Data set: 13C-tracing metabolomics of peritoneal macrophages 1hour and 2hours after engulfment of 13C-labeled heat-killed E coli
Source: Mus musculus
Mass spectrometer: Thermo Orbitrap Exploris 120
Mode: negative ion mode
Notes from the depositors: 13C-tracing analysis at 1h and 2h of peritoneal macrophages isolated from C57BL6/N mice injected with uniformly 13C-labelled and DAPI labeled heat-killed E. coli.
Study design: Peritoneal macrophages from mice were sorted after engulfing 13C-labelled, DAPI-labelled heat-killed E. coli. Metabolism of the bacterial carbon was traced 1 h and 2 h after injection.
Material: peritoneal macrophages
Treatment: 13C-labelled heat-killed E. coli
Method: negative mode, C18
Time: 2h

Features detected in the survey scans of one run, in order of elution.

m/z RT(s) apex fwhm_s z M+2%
418.345 163 9.1e4 2 - -
349.073 163 8.7e4 2 - -
342.173 164 2.7e5 3 - -
665.317 164 2.1e5 8 - -
309.174 164 1.7e5 5 - -
313.165 164 1.4e5 4 - -
422.151 164 1.2e5 3 - -
771.572 164 6.8e4 2 - -
379.083 164 1.5e5 4 - -
411.348 164 1.3e5 2 - -
411.170 164 1.1e5 3 - -
711.981 164 8.0e4 2 - -
480.310 164 3.8e5 5 - -
647.466 164 3.3e5 10 - -
389.293 164 3.2e5 2 - -
712.486 164 1.7e5 4 2 -
763.532 164 1.2e5 5 - -
778.577 164 9.3e4 2 - -
746.514 164 8.0e4 1 - -
489.265 164 8.0e4 2 - -
367.247 165 2.7e5 3 - -
674.485 165 2.1e5 11 - -
509.330 165 1.2e5 2 - -
275.072 165 1.2e5 2 - -
713.492 165 9.3e4 2 - -
199.007 165 1.3e5 2 - -
125.899 165 1.3e5 10 - -
396.296 165 8.5e4 2 - -
778.557 165 7.7e4 3 - -
609.528 165 4.1e5 2 1 -
91.317 165 3.0e5 4 - -
447.245 165 2.0e5 10 - -
289.070 165 1.5e5 10 - -
819.453 165 1.4e5 5 - -
794.570 165 1.3e5 4 - -
481.313 165 1.1e5 5 - -
660.381 165 1.1e5 3 - -
127.341 165 1.0e5 2 - -
147.959 165 9.7e4 2 - -
287.995 165 8.5e4 2 - -
732.439 165 1.3e5 3 - -
366.251 165 9.0e4 3 - -
698.471 166 1.8e5 5 - -
169.834 166 1.7e5 12 - -
699.980 166 1.6e5 7 - -
571.513 166 3.1e5 2 - -
805.579 166 1.6e5 4 - -
135.902 166 1.2e5 8 - -
519.258 166 1.2e5 6 - -
275.059 166 1.1e5 6 - -
738.540 166 1.0e5 8 - -
822.651 166 1.0e5 4 - -
293.175 166 8.8e4 2 - -
617.483 166 8.1e4 3 - -
699.497 166 2.2e5 9 - -
389.287 166 1.7e5 6 - -
897.586 166 1.5e5 2 - -
382.263 166 9.7e4 5 - -
117.932 166 9.3e4 4 - -
623.216 166 9.0e4 1 - -
375.281 167 1.8e5 5 - -
509.330 167 1.5e5 5 - -
824.575 167 1.3e5 7 - -
151.874 167 8.9e4 3 - -
471.264 167 7.7e4 5 - -
134.891 167 1.6e5 4 - -
135.042 167 1.3e5 20 - -
149.995 167 9.8e4 1 - -
229.067 167 9.0e4 7 - -
571.112 167 1.7e5 1 - -
778.576 167 1.6e5 8 - -
129.056 167 1.3e5 2 - -
551.363 167 1.2e5 3 - -
792.576 167 1.0e5 8 - -
767.543 167 9.4e4 4 - -
147.019 167 8.6e4 4 - -
822.579 167 3.0e5 3 - -
391.262 167 2.4e5 2 - -
602.357 167 1.5e5 16 - -
596.348 167 1.3e5 8 - -
417.172 167 1.2e5 5 - -
682.591 167 1.1e5 3 - -
733.435 167 1.0e5 2 - -
844.563 167 8.6e4 2 - -
379.082 167 7.8e4 2 - -
91.317 168 2.7e5 2 - -
681.542 168 1.2e5 3 - -
422.150 168 1.2e5 15 - -
91.816 168 1.1e5 6 - -
255.088 168 1.1e5 2 - -
516.957 168 1.0e5 4 - -
791.553 168 9.0e4 5 - -
101.024 168 1.5e5 5 - -
959.526 168 1.2e5 5 - -
842.982 168 1.1e5 2 - -
65.014 168 1.7e5 2 - -
732.439 168 1.3e5 3 - -
674.467 168 1.2e5 3 - -
902.523 168 9.3e4 2 - -
844.482 168 9.2e4 1 - -
